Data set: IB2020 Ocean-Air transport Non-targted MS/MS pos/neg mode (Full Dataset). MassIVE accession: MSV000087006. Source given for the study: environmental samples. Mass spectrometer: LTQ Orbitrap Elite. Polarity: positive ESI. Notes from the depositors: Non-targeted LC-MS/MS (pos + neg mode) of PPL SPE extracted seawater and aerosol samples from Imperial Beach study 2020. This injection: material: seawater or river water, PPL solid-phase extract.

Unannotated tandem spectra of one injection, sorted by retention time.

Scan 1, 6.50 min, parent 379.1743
msms = {241.1220: 9.3, 245.1150: 6.8, 255.1375: 6.6, 259.1311: 7.0, 269.1166: 6.5, 273.1098: 7.7, 273.1463: 8.2, 283.1319: 6.2, 287.1257: 9.3, 301.1072: 6.5, 301.1423: 13.9, 305.1372: 8.4, 315.1577: 8.1, 319.1187: 6.0, 319.1532: 11.8, 329.1367: 9.4, 333.1682: 9.0, 343.1520: 6.8, 347.1088: 8.6, 347.1472: 13.0, 361.1632: 12.5, 379.1712: 100.0}

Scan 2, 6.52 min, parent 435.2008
msms = {297.1495: 57.1, 311.1281: 48.8, 311.1642: 46.1, 315.1246: 53.7, 325.1431: 55.3, 329.1385: 73.1, 329.1757: 52.8, 333.1310: 45.8, 343.1546: 62.1, 357.1330: 66.0, 357.1695: 77.1, 371.1851: 56.2, 373.2007: 48.2, 375.1412: 100.0, 375.1807: 48.7, 385.1641: 60.4, 389.1985: 61.9, 391.1709: 89.6, 399.1790: 46.5, 403.1340: 93.6, 417.1525: 49.7, 417.1930: 88.6}

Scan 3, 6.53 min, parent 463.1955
msms = {109.0645: 2.9, 151.0743: 2.9, 163.0747: 2.8, 187.1093: 2.8, 203.1057: 2.8, 257.1171: 3.1, 325.1416: 4.2, 339.1575: 2.9, 353.1368: 2.8, 357.1679: 3.5, 371.1459: 4.2, 385.1638: 3.9, 389.1559: 3.5, 390.2499: 4.5, 403.1362: 3.1, 403.1731: 3.7, 419.1625: 3.1, 419.2008: 2.8, 431.1262: 3.0, 431.1701: 7.7, 445.1794: 7.0, 463.2000: 100.0}

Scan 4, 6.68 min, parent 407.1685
msms = {191.1069: 2.8, 255.1014: 3.1, 259.1336: 2.8, 269.1168: 4.8, 287.1285: 3.1, 297.1122: 2.9, 301.1440: 4.9, 311.1632: 3.1, 315.1238: 4.5, 319.1546: 2.8, 329.1386: 6.0, 329.1745: 3.0, 333.1294: 3.6, 347.1484: 4.3, 347.1861: 3.0, 357.1322: 3.6, 361.1649: 2.9, 363.1778: 2.9, 375.1410: 7.3, 389.1535: 3.9, 389.1956: 4.4, 407.1649: 100.0}

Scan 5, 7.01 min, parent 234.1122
msms = {74.0232: 4.2, 100.0388: 9.1, 135.0800: 33.3, 145.0645: 5.7, 145.1007: 9.0, 147.0799: 20.8, 155.0850: 6.4, 161.0957: 30.6, 173.0957: 100.0, 190.0408: 15.1, 194.0359: 4.4, 198.0460: 7.3, 214.0406: 12.0, 222.0460: 18.9, 234.1137: 83.8}

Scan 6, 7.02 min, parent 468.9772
msms = {169.0126: 5.2, 174.0670: 11.3, 175.0747: 5.1, 176.0781: 0.5, 186.0154: 1.9, 300.9710: 1.2, 324.0615: 0.5, 326.9504: 1.3, 342.0719: 1.1, 468.9763: 100.0}

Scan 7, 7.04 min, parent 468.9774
msms = {169.0126: 5.4, 174.0670: 11.6, 175.0747: 4.8, 186.0153: 1.7, 300.9712: 1.1, 324.0613: 0.6, 326.9506: 1.2, 327.0489: 0.6, 342.0724: 1.2, 468.9763: 100.0}

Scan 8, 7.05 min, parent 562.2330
msms = {122.0959: 46.0, 164.1063: 5.6, 196.1325: 100.0}

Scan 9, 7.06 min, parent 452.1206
msms = {138.1272: 52.0, 288.2306: 9.4, 289.2379: 2.2, 290.2467: 19.3, 324.2085: 5.7, 416.1406: 5.8, 420.1624: 2.9, 452.1173: 100.0}

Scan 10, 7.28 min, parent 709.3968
msms = {63.9306: 12.7, 84.0794: 13.4, 88.9105: 13.6, 112.1116: 20.3, 135.1175: 13.4, 156.1019: 28.7, 194.1535: 25.3, 197.1425: 13.7, 284.7766: 13.7, 285.3156: 14.0, 316.1939: 13.7, 338.1698: 13.9, 417.4019: 13.6, 592.8641: 15.5, 627.3906: 27.7, 673.4032: 19.1, 682.7031: 14.1, 686.2429: 13.7, 691.4265: 100.0, 692.4204: 15.7}

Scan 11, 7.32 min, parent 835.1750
msms = {159.9858: 5.1, 181.2188: 4.0, 209.0767: 4.1, 283.0415: 28.6, 297.0571: 26.7, 301.0521: 51.5, 413.0670: 29.3, 427.0823: 79.1, 431.0773: 100.0, 543.0889: 8.8, 557.1083: 99.9, 561.1028: 68.8, 687.1315: 31.9, 691.1176: 10.1, 835.1749: 37.5}

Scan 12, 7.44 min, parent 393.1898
msms = {241.1224: 50.0, 255.1391: 51.7, 273.1113: 50.3, 273.1477: 60.9, 283.1328: 61.5, 287.1260: 55.0, 297.1472: 56.3, 301.1080: 42.8, 301.1447: 75.8, 315.1221: 40.4, 315.1593: 82.6, 319.1515: 55.9, 333.1354: 46.2, 333.1693: 86.6, 343.1540: 67.7, 343.1902: 42.7, 347.1867: 53.2, 357.1693: 53.9, 361.1274: 49.3, 361.1637: 100.0, 375.1778: 78.0, 383.9981: 52.1}

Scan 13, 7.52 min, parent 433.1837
msms = {135.0802: 2.4, 161.0958: 2.5, 285.1487: 2.4, 299.1271: 2.5, 309.1496: 2.9, 323.1640: 2.5, 327.1589: 2.4, 337.1788: 2.6, 341.1383: 2.8, 341.1745: 3.9, 355.1527: 3.9, 355.1886: 3.0, 359.1497: 3.7, 369.2042: 2.9, 373.1637: 4.4, 373.2007: 2.9, 389.1913: 4.5, 401.1541: 5.2, 401.1937: 2.5, 415.1723: 3.1, 415.2090: 2.6, 433.1804: 100.0}

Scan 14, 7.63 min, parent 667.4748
msms = {209.0776: 1.5, 463.3744: 3.2, 464.3777: 1.3, 553.4035: 1.0, 554.4073: 0.6, 649.4623: 3.7, 650.4642: 2.5, 667.4721: 100.0}

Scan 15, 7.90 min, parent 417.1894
msms = {173.0961: 2.5, 269.1528: 2.2, 283.1336: 2.4, 297.1493: 2.7, 311.1638: 2.3, 315.1587: 2.4, 325.1797: 2.2, 339.1586: 3.3, 339.1958: 2.6, 343.1545: 2.4, 353.2104: 2.3, 355.1880: 2.7, 357.1700: 5.3, 357.2061: 2.3, 371.2220: 2.3, 373.1975: 6.6, 381.1613: 2.2, 381.2059: 2.3, 385.1641: 3.4, 399.1777: 3.3, 399.2184: 4.3, 417.1856: 100.0}

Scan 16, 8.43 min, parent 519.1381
msms = {89.0419: 23.6, 104.1066: 37.2, 109.0645: 23.4, 135.1167: 33.7, 137.0954: 30.8, 147.0802: 38.5, 149.0962: 39.1, 149.1325: 31.6, 163.1116: 32.1, 173.0956: 22.7, 179.1065: 22.5, 184.0732: 67.3, 185.0764: 34.5, 189.1272: 22.4, 205.0835: 22.1, 243.1398: 32.1, 293.1710: 30.6, 301.1456: 21.7, 437.2088: 51.2, 487.1870: 34.3, 500.3691: 29.2, 519.1313: 100.0}

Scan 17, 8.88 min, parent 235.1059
msms = {111.0533: 22.7, 151.0387: 56.0, 152.0419: 2.3, 235.1057: 100.0}

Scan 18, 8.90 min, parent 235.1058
msms = {111.0531: 18.0, 151.0385: 46.5, 235.1054: 100.0}

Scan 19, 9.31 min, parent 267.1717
msms = {98.9835: 100.0, 116.9939: 7.1, 155.0465: 11.8, 155.0695: 16.0, 193.1213: 10.3, 207.1006: 12.5, 207.1170: 5.2, 207.1371: 5.7, 211.1115: 6.4, 211.1319: 66.3, 221.1315: 4.7, 225.1269: 16.3, 233.0375: 4.8, 235.0933: 8.1, 235.1310: 7.6, 235.1685: 5.8, 239.1059: 4.4, 239.1424: 8.9, 249.1294: 6.7, 249.1634: 4.3, 267.1726: 78.2}

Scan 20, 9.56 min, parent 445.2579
msms = {95.0846: 2.3, 97.0273: 1.6, 107.0849: 1.6, 109.1001: 3.4, 123.0796: 2.5, 147.1160: 1.6, 149.0949: 2.8, 159.1156: 2.5, 171.1159: 2.2, 173.0942: 2.6, 201.1268: 2.0, 215.1429: 1.6, 219.0991: 2.3, 219.1353: 2.3, 247.1669: 1.6, 269.0156: 1.6, 356.9976: 1.5, 409.3092: 1.6, 413.1915: 3.6, 427.2405: 3.8, 431.9931: 3.0, 445.2606: 100.0}

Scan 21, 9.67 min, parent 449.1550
msms = {383.0954: 6.3, 385.1102: 4.0, 403.1212: 20.3, 408.1247: 11.9, 421.1324: 68.3, 426.1378: 100.0, 444.1485: 66.2}

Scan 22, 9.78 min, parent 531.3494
msms = {530.4405: 2.9, 531.3483: 100.0}

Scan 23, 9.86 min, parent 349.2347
msms = {93.0697: 2.5, 109.1011: 3.0, 119.0853: 2.9, 123.0807: 2.2, 135.1169: 2.3, 149.0952: 2.7, 159.1164: 2.4, 161.0957: 2.8, 163.1114: 2.5, 165.0903: 2.7, 173.1330: 2.6, 209.1322: 2.3, 229.1583: 2.5, 257.1519: 2.4, 257.1888: 3.4, 275.2003: 5.2, 299.1978: 2.2, 313.2152: 2.4, 317.2109: 3.7, 331.1962: 2.2, 331.2258: 3.3, 349.2364: 100.0}

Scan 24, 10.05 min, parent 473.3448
msms = {473.2838: 19.8, 473.3416: 100.0}

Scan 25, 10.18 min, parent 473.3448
msms = {81.0692: 0.8, 83.0850: 0.8, 95.0849: 0.6, 97.1003: 0.7, 109.1007: 1.5, 121.1002: 1.0, 123.0796: 0.6, 123.1161: 0.8, 125.0948: 0.6, 135.1161: 1.0, 147.1158: 0.6, 161.1316: 0.7, 163.1111: 0.7, 165.0897: 0.8, 189.0900: 0.7, 189.1620: 0.9, 227.1453: 0.6, 455.2671: 0.9, 455.9961: 0.9, 473.3398: 100.0}

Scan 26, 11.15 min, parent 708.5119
msms = {439.2009: 7.9, 446.3478: 5.1, 472.3615: 4.2, 495.2640: 100.0, 498.3761: 6.7, 551.3264: 99.0, 607.3889: 35.6, 663.4518: 4.8}

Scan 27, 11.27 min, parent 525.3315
msms = {55.9575: 1.6, 57.0574: 1.5, 58.9986: 1.7, 80.0877: 1.7, 83.8862: 1.6, 95.9571: 1.6, 125.0186: 1.7, 136.8183: 1.9, 173.0811: 1.7, 210.1085: 1.8, 249.1444: 3.3, 258.2054: 1.7, 284.8842: 1.7, 307.3765: 1.7, 317.6900: 1.7, 366.8469: 2.0, 380.3752: 1.6, 385.6533: 1.6, 475.9725: 2.0, 489.3516: 19.7, 525.3359: 100.0}

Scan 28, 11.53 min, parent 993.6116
msms = {92.0480: 1.5, 147.0649: 1.6, 171.1856: 1.5, 201.1127: 4.3, 280.2210: 1.6, 300.9035: 1.5, 313.2372: 11.1, 378.8732: 1.5, 401.2169: 3.7, 481.2759: 18.3, 482.2754: 2.9, 509.3638: 1.5, 535.3230: 21.1, 536.3248: 4.0, 632.1135: 1.7, 681.3824: 12.3, 682.3752: 3.3, 735.4182: 5.5, 881.4662: 3.8, 882.4727: 3.1, 987.6687: 1.6, 993.6078: 100.0}

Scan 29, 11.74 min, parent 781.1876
msms = {248.1197: 2.0, 429.9027: 2.2, 781.1840: 100.0}

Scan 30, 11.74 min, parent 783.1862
msms = {55.9481: 4.5, 64.9696: 4.3, 111.9585: 4.4, 120.0160: 5.0, 139.8432: 4.2, 185.0250: 4.5, 223.8988: 4.5, 247.1554: 4.2, 319.1473: 4.6, 340.9854: 4.7, 348.4114: 4.6, 555.2125: 10.2, 597.5709: 4.8, 644.8632: 5.2, 768.1761: 5.3, 769.1061: 4.4, 783.1829: 100.0}
